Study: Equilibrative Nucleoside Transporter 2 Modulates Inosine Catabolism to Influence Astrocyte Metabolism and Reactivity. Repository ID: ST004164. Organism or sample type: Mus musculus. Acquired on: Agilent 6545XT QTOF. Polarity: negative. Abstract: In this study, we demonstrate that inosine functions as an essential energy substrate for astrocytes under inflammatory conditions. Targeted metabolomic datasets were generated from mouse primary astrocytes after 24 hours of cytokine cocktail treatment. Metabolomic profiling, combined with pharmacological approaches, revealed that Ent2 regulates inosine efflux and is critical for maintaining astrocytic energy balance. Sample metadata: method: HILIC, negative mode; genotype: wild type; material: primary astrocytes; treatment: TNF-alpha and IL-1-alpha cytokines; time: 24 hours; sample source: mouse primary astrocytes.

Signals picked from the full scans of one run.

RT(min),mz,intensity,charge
2.25,186.0,4.1e3,-
2.25,89.0,9.5e3,-
2.26,257.9,4.1e2,-
2.29,355.1,7.9e2,-
2.36,260.1,3.3e3,1
2.36,216.1,1.8e3,-
2.36,159.1,1.2e3,-
2.40,218.1,1.1e3,-
2.42,141.0,8.0e2,-
2.43,154.9,6.4e2,-
2.43,65.0,5.9e2,-
2.45,173.0,6.9e2,-
2.46,130.1,1.7e3,-
2.47,72.0,9.3e2,-
2.50,117.0,1.1e3,-
2.50,134.1,7.9e2,-
2.50,214.0,7.4e4,1
2.50,197.0,1.9e3,-
2.50,451.0,7.2e2,-
2.50,199.0,6.6e2,-
2.50,140.0,5.9e2,-
2.50,127.0,4.8e2,-
2.50,453.0,4.6e2,-
2.50,153.0,3.9e2,-
2.52,236.0,4.5e2,-
2.55,151.0,4.6e3,-
2.55,219.0,1.4e3,-
2.55,328.0,1.4e3,-
2.55,108.0,5.4e2,-
2.55,148.0,1.3e3,-
2.55,334.1,1.2e3,-
2.57,93.0,3.2e3,-
2.57,212.0,2.0e3,-
2.57,137.0,1.8e3,-
2.59,128.0,1.7e4,1
2.59,237.1,3.2e3,-
2.60,146.0,5.9e2,-
2.63,121.0,4.1e3,-
2.65,77.0,1.8e3,-
2.65,199.0,6.8e2,-
2.66,77.0,2.0e3,-
2.67,165.0,1.2e3,-
2.70,190.0,5.3e2,-
2.74,249.0,1.1e3,-
2.75,249.0,1.6e3,-
2.78,271.0,1.9e3,-
2.78,146.0,1.1e3,-
2.87,206.0,4.2e2,-
2.88,352.1,2.1e3,-
2.88,59.0,7.4e2,-
2.88,141.0,5.7e2,-
2.92,180.1,6.2e2,-
2.95,116.1,8.4e2,-
2.98,271.0,1.7e3,-
3.00,237.1,8.2e2,-
3.00,129.0,4.0e2,-
3.00,85.0,4.0e2,-
3.02,255.2,4.2e2,-
3.03,128.0,7.6e3,-
3.04,124.0,9.8e4,1
3.04,249.0,2.4e3,-
3.05,80.0,3.5e4,1
3.07,146.0,4.1e2,-
3.08,95.0,7.1e2,-
3.12,206.0,3.8e2,-
3.14,217.0,1.7e3,-
3.14,201.0,1.3e3,-
3.14,114.1,1.0e3,-
3.14,173.0,4.5e2,-
3.15,181.1,9.7e2,-
3.20,173.0,1.1e3,-
3.20,154.9,8.8e2,-
3.25,135.0,8.9e2,-
3.29,119.0,3.7e3,-
3.29,141.0,2.5e3,-
3.29,392.9,1.8e3,-
3.29,294.9,1.1e3,-
3.30,490.9,1.3e3,-
3.30,394.9,4.9e2,-
3.31,115.0,9.2e2,-
3.31,742.8,4.6e2,-
3.31,492.9,4.1e2,-
3.32,506.9,3.2e3,1
3.32,588.8,2.9e3,1
3.32,310.9,2.4e3,-
3.32,508.9,1.0e3,-
3.32,312.9,4.9e2,-
3.32,840.7,3.9e2,-
3.33,408.9,3.6e3,-
3.33,590.8,1.2e3,-
3.33,410.9,8.0e2,-
3.34,686.8,4.7e3,1
3.34,688.8,1.9e3,-
3.34,984.7,6.7e2,-
3.34,788.8,4.1e2,-
3.34,784.8,3.7e3,1
3.34,604.9,1.9e3,-
3.34,606.9,7.6e2,-
3.34,690.8,3.7e2,-
3.35,159.0,1.4e4,-
3.35,882.8,2.5e3,1
3.35,981.7,7.5e2,-
3.36,786.8,2.0e3,-
3.36,884.8,1.7e3,-
3.36,1080.7,1.1e3,-
3.36,1078.7,1.1e3,1
3.37,982.7,2.2e3,1
3.37,1082.7,3.7e2,-
3.38,1178.7,6.3e2,-
3.38,1176.7,5.8e2,1
3.38,886.8,4.1e2,-
3.38,1276.7,3.9e2,-
3.39,980.7,2.9e3,-
3.40,650.9,1.5e3,-
3.42,646.9,4.7e4,-
3.42,158.0,9.2e3,-
3.43,648.9,1.5e4,-
3.44,159.0,1.6e4,-
3.45,744.8,3.2e4,1
3.45,647.9,3.2e3,-
3.45,60.0,2.2e3,-
3.45,990.8,4.9e2,-
3.46,157.0,3.7e5,-
3.46,746.8,1.2e4,1
3.47,160.0,6.9e2,-
3.48,844.8,7.5e3,-
3.51,846.8,1.3e3,-
3.52,941.8,1.0e3,-
3.53,355.9,7.5e2,-
3.53,1186.7,4.0e2,-
3.54,59.0,1.7e5,-
3.54,842.8,1.6e4,1
3.54,1139.8,4.8e2,-
3.54,845.8,9.4e2,-
3.57,942.8,3.9e3,-
3.57,552.9,1.0e3,-
3.57,1137.8,5.4e2,-
3.57,1088.8,5.3e2,-
3.58,454.9,1.3e3,-
3.58,944.8,8.8e2,-
3.58,1235.7,6.1e2,-
3.59,354.9,1.3e4,-
3.59,453.9,1.2e3,-
3.59,1039.8,9.0e2,-
3.59,1284.7,4.0e2,-
3.59,1187.7,3.8e2,-
3.59,1089.8,3.6e2,-
3.60,353.9,4.3e3,-
3.60,1138.8,9.9e2,-
3.61,1041.8,5.3e2,1
3.62,943.8,6.3e2,-
3.63,1234.7,6.7e2,-
3.64,450.9,9.5e4,1
3.64,548.9,4.4e4,1
3.64,255.0,2.4e4,1
3.64,1136.8,9.3e2,-
3.64,1285.7,4.4e2,1
3.64,352.9,9.8e4,-
3.64,940.8,6.3e3,-
3.64,1038.8,2.6e3,-
3.64,1236.7,9.1e2,1
3.64,88.0,8.1e2,-
3.65,1040.8,2.0e3,-
3.66,356.9,6.9e2,-
3.73,61.0,5.6e2,-
3.74,1022.8,9.4e2,1
3.74,1024.8,8.0e2,-
3.74,866.8,4.2e2,-
3.75,532.9,1.5e4,1
3.75,630.9,1.1e4,1
3.75,728.9,7.1e3,1
3.75,826.9,4.7e3,1
3.75,924.8,1.9e3,1
3.75,670.8,4.5e2,-
3.76,434.9,3.5e4,1
3.76,337.0,3.0e4,1
3.76,239.0,1.5e4,1
3.76,712.9,5.4e3,-
3.76,810.9,3.9e3,-
3.76,714.9,1.5e3,-
3.76,908.9,1.4e3,-
3.76,1006.8,7.3e2,-
3.77,321.0,4.1e4,1
3.77,419.0,3.8e4,1
3.77,516.9,1.4e4,-
3.77,599.0,1.0e4,-
3.77,614.9,9.6e3,-
3.77,696.9,7.9e3,-
3.77,794.9,5.3e3,-
3.77,518.9,2.0e3,-
3.77,616.9,1.9e3,-
3.78,403.0,6.3e4,1
3.78,583.0,1.9e4,1
3.78,501.0,1.9e4,1
3.78,681.0,1.1e4,-
3.78,763.0,9.2e3,-
3.78,778.9,4.7e3,-
3.78,928.9,4.3e2,-
3.78,966.8,3.8e2,-
3.79,141.0,7.9e5,1
3.79,485.0,3.9e4,1
3.79,665.0,1.9e4,1
3.79,747.0,1.5e4,1
3.79,829.0,7.2e3,1
3.79,927.0,1.9e3,-
3.79,1009.0,1.2e3,1
3.79,1091.0,5.5e2,-
3.79,223.0,8.7e4,-
3.79,649.0,4.1e4,1
3.79,567.0,3.4e4,1
3.79,911.0,2.8e3,-
3.79,993.0,2.0e3,1
3.79,1075.0,7.5e2,-
3.79,1157.0,5.1e2,-
3.79,1239.0,3.8e2,-
3.80,731.0,2.9e4,1
3.81,387.0,2.6e5,1
3.81,305.0,1.9e5,1
3.81,469.0,1.3e5,1
3.81,551.0,7.6e4,1
3.81,633.0,6.5e4,1
3.81,813.0,1.3e4,1
3.81,895.0,4.9e3,1
3.81,977.0,2.9e3,1
3.81,1059.0,1.2e3,1
3.81,1043.0,7.5e2,-
3.81,1141.0,6.5e2,-
3.81,985.0,5.9e2,-
3.81,1223.0,5.7e2,-
3.81,903.0,5.2e2,-
3.81,1018.0,4.8e2,-
3.82,715.0,4.3e4,1
3.82,797.0,1.4e4,1
3.82,879.0,3.8e3,1
3.82,224.0,2.6e3,1
3.82,961.0,2.1e3,-
3.82,345.0,1.8e3,-
3.82,739.0,9.1e2,-
3.82,821.0,7.6e2,-
3.82,1001.0,6.6e2,-
3.82,1067.0,4.4e2,-
3.83,575.0,1.6e3,-
3.83,493.0,1.4e3,-
3.83,755.0,1.2e3,-
3.83,657.0,1.2e3,-
3.83,837.0,1.1e3,-
3.83,919.0,8.0e2,-
3.83,509.0,6.0e2,-
3.84,411.0,2.9e3,-
3.84,263.0,1.4e3,-
3.84,673.0,1.3e3,-
3.84,427.0,9.1e2,-
3.84,852.9,8.2e2,-
3.84,934.9,6.9e2,-
3.84,1016.9,6.0e2,-
3.84,97.0,5.6e2,-
3.84,329.0,2.3e3,-
3.84,591.0,1.6e3,-
3.84,509.0,1.0e3,-
3.84,770.9,9.5e2,-
3.84,786.9,5.0e2,-
3.85,427.0,1.2e3,-
3.85,606.9,1.1e3,-
3.85,247.0,1.1e3,-
3.85,181.0,1.0e3,-
3.85,360.9,9.9e2,-
3.85,599.0,5.3e2,-
3.85,802.9,3.9e2,-
3.86,524.9,8.6e2,-
3.86,704.9,4.9e2,-
3.87,622.9,7.1e2,-
3.87,337.0,6.5e2,-
3.87,442.9,6.2e2,-
3.87,540.9,4.4e2,-
3.87,376.9,4.3e2,-
3.88,157.0,6.2e3,-
3.88,99.0,1.7e3,-
3.88,638.9,3.7e2,-
3.89,159.0,5.6e2,-
3.89,156.0,4.6e2,-
3.91,221.0,9.5e2,-
3.92,119.0,6.4e3,1
3.92,74.0,9.3e2,-
3.92,88.0,4.0e2,-
3.94,278.9,6.6e2,-
3.94,217.0,4.7e2,-
3.94,227.1,6.1e2,-
3.95,146.1,4.7e2,-
3.99,127.1,1.4e3,-
3.99,98.9,1.8e4,-
3.99,100.9,4.8e3,-
3.99,167.0,5.9e2,-
3.99,128.0,4.9e2,-
4.00,145.1,7.7e3,-
4.00,83.0,2.2e3,-
4.00,183.0,5.9e2,-
4.07,87.0,4.2e2,-
4.08,104.0,1.6e3,-
4.12,121.0,8.9e2,-
4.13,171.0,5.7e2,-
4.14,242.1,9.2e3,1
4.14,316.1,3.8e3,1
4.15,61.0,5.2e2,-
4.16,85.0,1.1e4,-
4.20,85.0,1.7e4,1
4.20,167.0,5.0e2,-
4.21,129.0,1.4e3,-
4.21,151.0,4.4e2,-
4.23,87.0,1.5e3,-
4.27,214.0,5.9e3,1
4.27,140.0,9.6e2,-
4.28,98.9,2.0e4,-
4.28,79.0,1.0e3,-
4.28,100.9,5.3e3,-
4.29,83.0,2.1e3,-
4.32,320.1,3.8e2,-
4.33,154.1,3.7e2,-
4.37,179.1,4.6e4,1
4.38,161.0,3.0e3,-
4.38,87.0,2.8e3,-
4.38,359.1,8.7e2,-
4.38,125.0,7.6e2,-
4.38,71.0,5.4e2,-
4.38,99.0,8.6e2,-
4.40,239.1,3.9e2,-
4.41,173.0,4.2e2,-
4.43,117.0,1.0e3,-
4.44,73.0,4.5e3,-
4.44,154.9,4.1e2,-
4.47,88.0,2.6e3,-
4.47,306.1,2.0e3,-
4.47,147.0,6.1e2,-
4.47,103.0,3.9e2,-
4.48,421.1,6.5e3,1
4.48,174.0,1.4e3,-
4.48,130.1,1.3e3,-
4.48,459.0,5.7e2,-
4.48,101.0,4.9e2,-
4.48,115.0,4.5e2,-
4.48,129.0,3.7e2,-
4.48,457.0,5.3e2,-
4.49,419.1,3.8e3,1
4.49,146.0,6.0e2,-
4.52,184.0,1.7e3,-
4.53,102.1,2.4e4,1
4.53,146.0,1.9e4,1
4.53,128.0,3.6e3,-
4.53,168.0,1.1e3,-
4.53,74.0,4.3e2,-
4.58,61.0,6.0e2,-
4.59,307.1,7.2e2,-
4.63,132.0,8.4e3,1
4.63,72.0,6.1e2,-
4.63,154.0,5.6e2,-
4.63,88.0,8.7e3,1
4.64,170.0,7.7e2,-
4.65,133.0,3.8e3,-
4.65,115.0,3.7e3,-
4.66,71.0,3.4e3,-
4.66,73.0,2.1e3,-
4.68,225.1,2.1e3,-
4.69,110.1,4.0e2,-
4.70,160.1,6.7e2,-
4.78,59.0,1.1e3,-
4.79,61.0,5.3e2,-
4.83,386.0,1.4e3,-
4.84,81.0,1.4e3,-
4.84,157.0,7.1e2,-
4.85,79.0,2.9e3,-
5.01,346.1,2.1e3,-
5.09,606.1,8.5e3,1
5.09,644.0,7.9e2,-
5.10,121.0,2.4e3,-
5.10,165.0,5.2e2,-
5.11,97.0,8.3e3,-
5.11,80.0,8.6e2,-
5.11,540.1,3.9e2,-
5.12,662.1,6.0e2,-
5.14,136.9,4.2e2,-
5.15,333.1,2.0e3,-
5.16,95.0,1.2e3,-
5.20,173.0,1.7e3,-
5.20,154.9,1.4e3,-
5.20,197.0,6.4e2,-
5.22,77.0,4.6e3,-
5.22,119.0,2.1e3,-
5.22,487.1,7.4e2,-
5.24,323.0,4.4e3,1
5.24,121.0,2.5e3,-
5.24,97.0,1.1e3,-
5.25,79.0,4.6e4,-
5.25,146.0,3.5e3,1
5.25,210.0,1.7e3,-
5.26,524.1,2.1e3,-
5.26,248.0,9.6e2,-
5.27,77.0,1.3e3,-
5.27,232.0,5.4e2,-
5.28,85.0,2.7e3,-
5.29,154.9,1.5e3,-
5.29,173.0,1.5e3,-
